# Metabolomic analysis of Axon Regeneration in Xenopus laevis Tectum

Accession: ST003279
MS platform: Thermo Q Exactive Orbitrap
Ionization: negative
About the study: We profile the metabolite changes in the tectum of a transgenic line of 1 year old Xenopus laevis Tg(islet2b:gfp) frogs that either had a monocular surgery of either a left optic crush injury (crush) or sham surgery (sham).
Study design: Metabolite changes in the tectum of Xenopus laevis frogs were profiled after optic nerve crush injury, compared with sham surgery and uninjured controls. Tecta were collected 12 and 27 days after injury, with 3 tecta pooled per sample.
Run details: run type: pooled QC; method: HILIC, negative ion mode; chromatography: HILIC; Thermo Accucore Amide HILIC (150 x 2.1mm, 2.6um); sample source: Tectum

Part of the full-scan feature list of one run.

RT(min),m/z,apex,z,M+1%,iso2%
4.35,569.272,1.5e5,-,-,-
4.35,172.092,1.2e5,-,-,-
4.35,131.915,8.2e4,-,-,-
4.35,185.077,6.1e4,-,-,-
4.35,179.840,5.6e4,-,-,-
4.37,80.974,8.8e5,-,-,-
4.37,208.119,9.4e4,-,-,-
4.41,140.985,2.1e5,-,-,-
4.41,221.903,7.5e4,-,-,-
4.46,82.953,4.2e5,-,-,-
4.46,130.956,1.5e5,-,-,-
4.48,93.007,5.6e5,-,-,-
4.48,164.839,2.6e5,-,-,-
4.48,135.075,1.5e5,-,-,-
4.48,118.000,6.3e4,-,-,-
4.49,99.925,3.7e5,-,-,-
4.49,135.030,1.8e5,-,-,-
4.49,134.046,1.0e5,-,-,-
4.49,102.956,9.2e4,-,-,-
4.51,82.953,4.4e5,-,-,-
4.53,189.931,5.0e5,-,-,-
4.53,156.056,1.2e5,-,-,-
4.53,195.818,6.3e4,-,-,-
4.53,172.093,5.9e4,-,-,-
4.55,132.922,5.3e5,-,-,-
4.55,138.889,1.1e5,-,-,-
4.56,222.080,8.5e4,-,-,-
4.56,134.865,7.8e4,-,-,-
4.56,199.810,7.7e4,-,-,-
4.58,179.892,8.0e5,-,-,-
4.58,200.805,4.7e5,-,-,-
4.58,174.955,3.0e5,-,-,-
4.58,174.094,2.6e5,-,-,-
4.58,156.865,2.2e5,-,-,-
4.58,145.941,2.1e5,-,-,-
4.58,158.846,8.3e4,-,-,-
4.58,145.930,8.0e4,-,-,-
4.58,287.085,7.5e4,-,-,-
4.58,96.959,5.2e4,-,-,-
4.58,172.064,4.9e4,-,-,-
4.58,175.839,4.9e4,-,-,-
4.62,132.867,2.2e5,-,-,-
4.62,140.912,1.3e5,-,-,-
4.62,134.046,9.7e4,-,-,-
4.62,91.011,5.8e4,-,-,-
4.63,167.836,7.7e5,-,-,-
4.63,235.926,1.3e5,-,-,-
4.63,91.014,1.1e5,-,-,-
4.63,219.845,7.2e4,-,-,-
4.63,90.991,6.6e4,-,-,-
4.65,145.923,1.1e6,-,-,-
4.65,162.838,1.0e6,-,-,-
4.65,132.922,9.2e5,-,-,-
4.65,99.925,8.3e5,-,-,-
4.65,169.863,7.5e5,-,-,-
4.65,137.891,6.9e5,-,-,-
4.65,189.931,6.3e5,-,-,-
4.65,171.860,5.6e5,-,-,-
4.65,203.799,4.7e5,-,-,-
4.65,142.928,4.1e5,-,-,-
4.65,184.074,3.8e5,-,-,-
4.65,172.091,3.1e5,-,-,-
4.65,189.921,3.0e5,-,-,-
4.65,172.084,2.8e5,-,-,-
4.65,84.008,1.5e5,-,-,-
4.65,128.959,1.1e5,-,-,-
4.65,180.892,1.1e5,-,-,-
4.65,170.863,1.0e5,-,-,-
4.65,100.925,9.0e4,-,-,-
4.65,203.082,7.6e4,-,-,-
4.65,101.940,6.1e4,-,-,-
4.65,172.118,5.2e4,-,-,-
4.65,235.918,5.0e4,-,-,-
4.67,160.841,1.0e6,-,-,-
4.67,82.953,5.2e5,-,-,-
4.67,164.835,3.1e5,1,20,-
4.67,102.956,1.2e5,-,-,-
4.67,142.909,8.2e4,-,-,-
4.67,118.926,6.2e4,-,-,-
4.67,87.725,5.0e4,-,-,-
4.70,167.931,1.1e5,-,-,-
4.70,215.877,8.6e4,-,-,-
4.72,116.003,9.2e4,-,-,-
4.74,130.050,5.0e4,-,-,-
4.76,162.838,7.0e5,-,-,-
4.76,132.922,6.9e5,-,-,-
4.76,167.836,5.6e5,-,-,-
4.76,179.892,5.2e5,-,-,-
4.76,142.928,3.3e5,-,-,-
4.76,181.889,2.1e5,-,-,-
4.76,100.925,8.8e4,-,-,-
4.77,164.071,2.7e5,-,-,-
4.77,82.971,2.5e5,-,-,-
4.77,119.946,1.0e5,-,-,-
4.79,94.924,2.3e5,-,-,-
4.81,189.931,4.5e5,-,-,-
4.83,145.923,7.6e5,-,-,-
4.83,99.925,5.3e5,-,-,-
4.83,140.985,2.0e5,-,-,-
4.83,197.803,1.9e5,-,-,-
4.83,135.030,1.3e5,-,-,-
4.83,130.050,9.1e4,-,-,-
4.83,197.844,5.2e4,-,-,-
4.84,132.922,6.7e5,-,-,-
4.84,179.892,5.5e5,-,-,-
4.84,156.056,9.8e4,-,-,-
4.84,134.891,8.9e4,-,-,-
4.84,91.014,8.8e4,-,-,-
4.84,497.727,6.6e4,-,-,-
4.84,90.990,6.3e4,-,-,-
4.88,161.841,8.1e5,-,-,-
4.88,102.956,1.6e5,-,-,-
4.88,199.811,7.0e4,-,-,-
4.88,160.838,5.2e4,-,-,-
4.90,132.899,1.2e6,-,-,-
4.90,145.923,9.8e5,1,9,-
4.90,196.811,8.3e5,-,-,-
4.90,116.920,8.0e5,-,-,-
4.90,162.838,7.8e5,-,-,-
4.90,167.836,7.4e5,-,-,-
4.90,99.925,6.2e5,-,-,-
4.90,82.953,6.0e5,-,-,-
4.90,200.805,5.1e5,-,-,-
4.90,142.928,4.0e5,-,-,-
4.90,307.990,3.8e5,1,9,24
4.90,194.905,2.9e5,-,-,-
4.90,172.083,2.6e5,-,-,-
4.90,197.812,2.5e5,-,-,-
4.90,138.889,2.3e5,-,-,-
4.90,195.806,2.2e5,-,-,-
4.90,181.889,1.9e5,-,-,-
4.90,132.867,1.8e5,-,-,-
4.90,84.950,1.7e5,-,-,-
4.90,133.923,1.4e5,-,-,-
4.90,100.932,9.5e4,-,-,-
4.90,499.724,9.3e4,-,-,-
4.90,190.894,9.0e4,-,-,-
4.90,131.915,7.5e4,-,-,-
4.90,130.928,7.0e4,-,-,-
4.90,318.019,6.7e4,-,-,-
4.90,118.923,6.6e4,-,-,-
4.90,287.085,6.3e4,-,-,-
4.90,118.898,6.0e4,-,-,-
4.90,144.926,5.9e4,-,-,-
4.90,158.846,5.6e4,-,-,-
4.90,292.081,5.3e4,-,-,-
4.90,160.917,5.2e4,-,-,-
4.90,197.835,5.1e4,-,-,-
4.90,136.862,5.0e4,-,-,-
4.91,159.844,9.5e5,-,-,-
4.91,244.096,4.9e5,1,10,33
4.91,188.897,1.2e5,-,-,-
4.91,173.857,5.4e4,-,-,-
4.93,130.050,1.7e5,-,-,-
4.93,197.771,5.1e4,-,-,-
4.95,89.023,3.8e5,-,-,-
4.95,92.927,3.5e5,-,-,-
4.95,152.883,1.2e5,-,-,-
4.95,216.854,1.2e5,-,-,-
4.95,150.886,1.1e5,-,-,-
4.95,174.886,9.4e4,-,-,-
4.95,168.857,5.5e4,-,-,-
4.97,165.837,2.0e5,-,-,-
4.97,102.956,1.8e5,-,-,-
4.97,163.840,1.2e5,-,-,-
4.97,166.860,5.8e4,-,-,-
4.97,167.834,5.5e4,-,-,-
4.98,196.811,4.1e5,-,-,-
4.98,82.953,3.9e5,-,-,-
4.98,140.985,1.5e5,-,-,-
5.02,75.007,2.1e5,-,-,-
5.02,136.106,9.3e4,-,-,-
5.05,142.928,5.1e5,-,-,-
5.05,172.083,2.6e5,-,-,-
5.05,164.836,1.9e5,-,-,-
5.05,156.056,1.1e5,-,-,-
5.05,256.050,9.5e4,-,-,-
5.05,117.924,7.4e4,-,-,-
5.05,91.014,6.2e4,-,-,-
5.05,130.928,6.1e4,-,-,-
5.07,172.091,2.6e5,-,-,-
5.07,218.093,2.1e5,-,-,-
5.07,318.019,5.4e4,-,-,-
5.07,144.926,5.2e4,-,-,-
5.07,381.161,4.8e4,-,-,-
5.09,135.030,7.0e4,-,-,-
5.11,108.901,4.4e5,-,-,-
5.11,142.974,8.6e4,-,-,-
5.11,182.834,5.7e4,-,-,-
5.11,184.831,5.7e4,-,-,-
5.12,200.119,1.2e6,-,-,-
5.12,145.923,1.2e6,1,8,-
5.12,214.135,1.2e6,1,16,-
5.12,186.103,1.1e6,-,-,-
5.12,116.920,9.9e5,-,-,-
5.12,137.891,8.6e5,-,-,-
5.12,194.905,7.5e5,-,-,-
5.12,173.084,5.3e5,-,-,-
5.12,169.863,5.3e5,-,-,-
5.12,134.896,4.2e5,-,-,-
